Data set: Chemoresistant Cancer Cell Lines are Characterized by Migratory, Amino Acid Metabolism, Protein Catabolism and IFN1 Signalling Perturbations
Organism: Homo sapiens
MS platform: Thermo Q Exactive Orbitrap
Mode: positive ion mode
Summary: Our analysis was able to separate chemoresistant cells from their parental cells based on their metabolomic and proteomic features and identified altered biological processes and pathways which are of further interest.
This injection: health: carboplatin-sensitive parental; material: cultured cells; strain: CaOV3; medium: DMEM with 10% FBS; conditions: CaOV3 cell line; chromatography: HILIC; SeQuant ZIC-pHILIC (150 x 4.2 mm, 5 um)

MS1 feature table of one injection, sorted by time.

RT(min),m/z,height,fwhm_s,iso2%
15.76,286.8600,1.3e6,5,-
15.76,350.8346,1.1e6,5,-
15.76,265.9310,1.0e6,5,-
15.78,120.0033,5.6e6,11,-
15.78,226.9046,5.2e6,6,-
15.78,186.9122,5.1e6,7,-
15.78,292.8763,3.5e6,5,-
15.78,270.8944,2.6e6,6,-
15.78,207.9724,2.6e6,11,-
15.78,228.9016,1.9e6,5,-
15.78,188.9094,1.7e6,7,-
15.78,354.8770,1.5e6,5,-
15.78,341.8843,1.4e6,5,-
15.78,332.8943,1.1e6,6,-
15.78,275.9130,1.1e6,6,-
15.78,101.0347,1.0e6,11,-
15.78,294.8732,9.8e5,6,-
15.78,248.9126,9.6e5,5,-
15.78,500.8602,9.5e5,5,-
15.78,272.8915,9.3e5,6,-
15.79,217.9544,2.3e6,5,-
15.79,283.9260,2.2e6,6,-
15.79,267.9377,1.9e6,6,-
15.79,119.0582,1.7e6,8,-
15.79,333.9084,1.5e6,6,-
15.79,323.9182,1.4e6,6,-
15.79,326.1268,1.3e6,10,-
15.79,131.0534,1.2e6,49,-
15.79,367.9080,9.3e5,6,-
15.81,701.4930,5.3e6,38,-
15.81,274.9357,2.3e6,25,-
15.81,184.9797,1.9e6,9,-
15.81,150.0005,1.5e6,14,-
15.81,313.9368,1.3e6,13,-
15.81,140.0431,1.2e6,10,-
15.81,185.1538,1.2e6,71,-
15.81,229.9543,1.1e6,11,-
15.81,933.3151,1.1e6,13,-
15.81,389.8905,9.8e5,5,-
15.82,275.9501,4.2e6,14,-
15.82,399.1444,3.8e6,17,-
15.82,106.9717,3.5e6,26,-
15.82,331.9315,3.4e6,13,-
15.82,316.9823,2.8e6,10,-
15.82,143.0486,2.5e6,14,-
15.82,156.9849,1.9e6,21,-
15.82,201.0542,1.5e6,10,-
15.82,381.9144,1.1e6,14,-
15.82,359.9326,1.1e6,13,-
15.82,323.1812,1.1e6,14,-
15.82,211.0125,1.0e6,13,-
15.82,177.0620,9.9e5,14,-
15.84,265.9599,3.6e6,11,-
15.84,225.9675,3.4e6,10,-
15.84,212.9358,2.5e6,24,-
15.84,372.9639,1.9e6,9,-
15.84,315.9427,1.6e6,14,-
15.84,217.0173,1.2e6,9,-
15.84,257.0096,9.7e5,8,-
15.85,266.9998,2.9e6,9,-
15.85,309.9497,2.1e6,11,-
15.85,295.0003,1.4e6,10,-
15.85,337.9506,1.4e6,8,-
15.85,322.9811,1.4e6,8,-
15.85,539.9161,1.3e6,13,-
15.85,371.9244,1.1e6,8,-
15.85,213.9757,9.7e5,14,-
15.87,110.0714,5.7e6,59,-
15.87,297.0102,5.4e6,10,-
15.87,161.1286,3.8e6,14,-
15.87,178.0588,3.0e6,31,-
15.87,352.9919,2.1e6,10,-
15.87,318.9925,1.8e6,9,-
15.87,306.9926,1.7e6,10,-
15.87,317.9782,1.6e6,13,-
15.87,269.0095,1.6e6,8,-
15.87,393.9321,1.5e6,13,-
15.87,157.0739,1.4e6,34,-
15.88,277.0382,4.3e6,9,-
15.88,247.0278,2.7e6,9,-
15.88,295.9705,2.5e6,13,-
15.88,402.9749,1.4e6,8,-
15.88,423.9425,1.1e6,15,-
15.88,424.0349,1.1e6,7,-
15.88,444.0070,9.3e5,7,-
15.90,171.9959,7.3e6,12,-
15.90,190.0064,2.6e6,13,-
15.90,339.9604,2.5e6,13,-
15.90,299.0203,1.8e6,9,-
15.90,383.0025,1.2e6,9,-
15.90,231.0646,1.1e6,8,-
15.90,361.0207,9.4e5,8,-
15.92,255.9780,7.2e6,13,-
15.92,401.9605,1.4e6,14,-
15.92,128.0320,1.3e6,10,-
15.92,148.0969,1.2e6,13,-
15.92,466.2141,1.0e6,12,-
15.93,88.0393,1.9e6,15,-
15.95,569.9248,9.4e5,15,-
15.96,361.9422,1.4e6,14,-
15.96,192.0145,9.7e5,19,-
15.98,296.9181,4.6e6,25,-
15.98,196.0397,1.3e6,15,-
15.98,446.9676,1.0e6,14,-
15.99,231.0975,3.2e6,13,-
15.99,296.9696,1.1e6,13,-
16.01,257.9782,2.3e6,15,-
16.01,252.9283,1.9e6,24,-
16.01,444.9710,1.6e6,13,-
16.01,297.9708,1.2e6,15,-
16.01,466.9535,1.0e6,10,-
16.01,402.8823,1.0e6,24,-
16.02,274.9104,3.9e6,25,-
16.02,235.9964,3.4e6,16,-
16.02,318.9001,3.0e6,24,-
16.02,380.9002,2.7e6,23,-
16.02,340.8816,1.8e6,25,-
16.02,294.9725,1.4e6,18,-
16.04,330.0729,2.7e6,44,-
16.04,346.1108,2.3e6,11,-
16.04,230.1863,1.0e6,19,-
16.04,192.0507,1.0e6,15,-
16.04,464.8830,9.2e5,15,-
16.05,324.1288,3.6e6,11,-
16.05,358.9183,2.1e6,23,-
16.05,316.9544,1.2e6,15,-
16.07,526.8838,2.0e6,15,-
16.07,220.1907,1.2e6,71,-
16.07,236.0726,1.1e6,38,-
16.07,442.9009,9.7e5,24,-
16.08,146.1653,1.6e6,31,-
16.11,365.1053,3.9e6,32,-
16.11,641.2986,3.2e6,16,-
16.11,178.0863,2.7e6,98,-
16.11,276.7278,1.5e6,26,-
16.11,259.0251,1.1e6,28,-
16.13,360.1500,2.0e6,18,-
16.13,283.0190,1.0e6,15,-
16.17,331.1475,4.0e6,14,-
16.17,202.0687,3.7e6,26,-
16.17,188.1758,3.7e6,105,-
16.17,367.1350,1.1e6,14,-
16.23,186.9121,2.6e6,6,-
16.23,291.1551,1.3e6,25,-
16.23,243.0741,1.3e6,13,-
16.25,164.0741,4.3e6,15,-
16.25,618.1987,4.3e6,13,-
16.25,618.3241,3.1e6,8,-
16.25,335.0737,2.1e6,12,-
16.25,235.0807,1.7e6,41,-
16.25,471.1816,1.6e6,14,-
16.25,357.0557,1.2e6,11,-
16.25,766.6980,1.1e6,8,-
16.25,493.1642,1.0e6,10,-
16.26,706.2248,3.4e6,13,-
16.26,705.9392,2.9e6,6,-
16.26,407.1093,1.6e6,15,-
16.26,620.8215,1.3e6,5,-
16.26,284.8888,1.3e6,6,-
16.28,120.0657,6.4e6,60,-
16.28,618.0734,4.8e6,9,-
16.28,385.1273,4.1e6,14,-
16.28,262.9068,4.0e6,9,-
16.28,617.6980,2.1e6,7,-
16.28,823.5949,1.7e6,11,-
16.28,706.5107,1.7e6,5,-
16.28,705.7965,1.3e6,10,-
16.28,823.4282,1.2e6,7,-
16.28,830.3414,1.0e6,6,-
16.29,617.9481,5.2e6,14,-
16.29,240.9250,3.3e6,8,-
16.29,706.0820,3.1e6,13,-
16.29,706.3674,2.9e6,9,-
16.29,309.0945,2.0e6,54,-
16.29,618.5731,1.6e6,5,-
16.29,382.8659,1.3e6,7,-
16.29,360.8834,1.0e6,7,-
16.31,102.0551,1.2e6,34,-
16.33,617.8230,4.6e6,9,-
16.33,766.7740,1.7e6,11,-
16.33,338.9017,1.0e6,8,-
16.34,309.1293,2.0e6,25,-
16.34,162.0762,1.9e6,48,-
16.34,292.1028,1.8e6,12,-
16.34,278.8809,1.5e6,15,-
16.34,470.1443,1.1e6,50,-
16.36,180.0867,2.6e6,19,-
16.36,618.4491,2.0e6,13,-
16.36,918.3062,1.4e6,6,-
16.36,452.0542,1.1e6,10,-
16.37,543.1833,2.6e6,10,-
16.37,175.0828,1.9e6,11,-
16.37,823.7626,1.6e6,12,-
16.37,766.6210,1.2e6,15,-
16.37,144.0657,1.0e6,22,-
16.37,712.1492,9.7e5,11,-
16.37,766.8513,9.7e5,12,-
16.39,258.1100,1.9e6,63,-
16.39,515.1614,1.1e6,8,-
16.39,354.0771,1.1e6,14,-
